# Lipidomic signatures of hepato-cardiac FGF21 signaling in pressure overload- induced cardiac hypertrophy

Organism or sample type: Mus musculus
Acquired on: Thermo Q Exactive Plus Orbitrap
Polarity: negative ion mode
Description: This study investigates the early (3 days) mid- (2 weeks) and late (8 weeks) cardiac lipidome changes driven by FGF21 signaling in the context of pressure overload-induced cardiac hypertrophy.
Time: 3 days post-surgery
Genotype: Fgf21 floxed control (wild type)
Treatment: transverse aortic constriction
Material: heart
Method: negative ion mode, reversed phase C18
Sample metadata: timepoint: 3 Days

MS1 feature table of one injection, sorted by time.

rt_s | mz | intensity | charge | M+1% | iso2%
1139 | 174.8279 | 1.9e5 | - | - | -
1139 | 172.8308 | 1.7e5 | - | - | -
1139 | 195.8544 | 2.8e5 | - | - | -
1139 | 174.8262 | 1.2e5 | - | - | -
1139 | 221.0242 | 6.6e4 | - | - | -
1140 | 206.9720 | 1.3e5 | - | - | -
1140 | 197.9624 | 8.4e4 | - | - | -
1141 | 152.9957 | 5.8e4 | - | - | -
1142 | 316.9483 | 2.1e5 | - | - | -
1142 | 384.9362 | 1.5e5 | - | - | -
1142 | 520.9107 | 1.4e5 | - | - | -
1142 | 396.8915 | 1.2e5 | - | - | -
1142 | 452.9235 | 1.2e5 | - | - | -
1142 | 588.8986 | 1.2e5 | - | - | -
1142 | 180.9721 | 1.0e5 | - | - | -
1142 | 329.9024 | 9.7e4 | - | - | -
1142 | 328.9046 | 7.6e4 | - | - | -
1142 | 464.8791 | 5.9e4 | - | - | -
1142 | 218.9880 | 1.1e5 | - | - | -
1142 | 656.8862 | 7.4e4 | - | - | -
1142 | 465.8766 | 6.2e4 | - | - | -
1144 | 226.9625 | 8.9e4 | - | - | -
1144 | 215.8452 | 1.3e5 | - | - | -
1144 | 261.9142 | 9.1e4 | - | - | -
1146 | 222.8402 | 2.4e5 | - | - | -
1146 | 192.9279 | 1.8e5 | - | - | -
1146 | 356.9149 | 1.5e5 | 1 | 20 | 16
1146 | 157.8997 | 9.7e4 | - | - | -
1146 | 338.9463 | 6.0e4 | - | - | -
1146 | 301.9558 | 1.1e5 | - | - | -
1146 | 249.9781 | 1.0e5 | - | - | -
1146 | 223.8404 | 6.3e4 | - | - | -
1147 | 401.8812 | 1.8e5 | - | - | -
1147 | 417.8763 | 1.5e5 | 1 | 27 | -
1148 | 260.8990 | 1.4e5 | - | - | -
1148 | 213.8508 | 6.4e4 | - | - | -
1149 | 192.9279 | 2.2e5 | - | - | -
1149 | 243.9134 | 9.6e4 | - | - | -
1149 | 229.8611 | 1.9e5 | - | - | -
1149 | 478.8303 | 1.1e5 | - | - | -
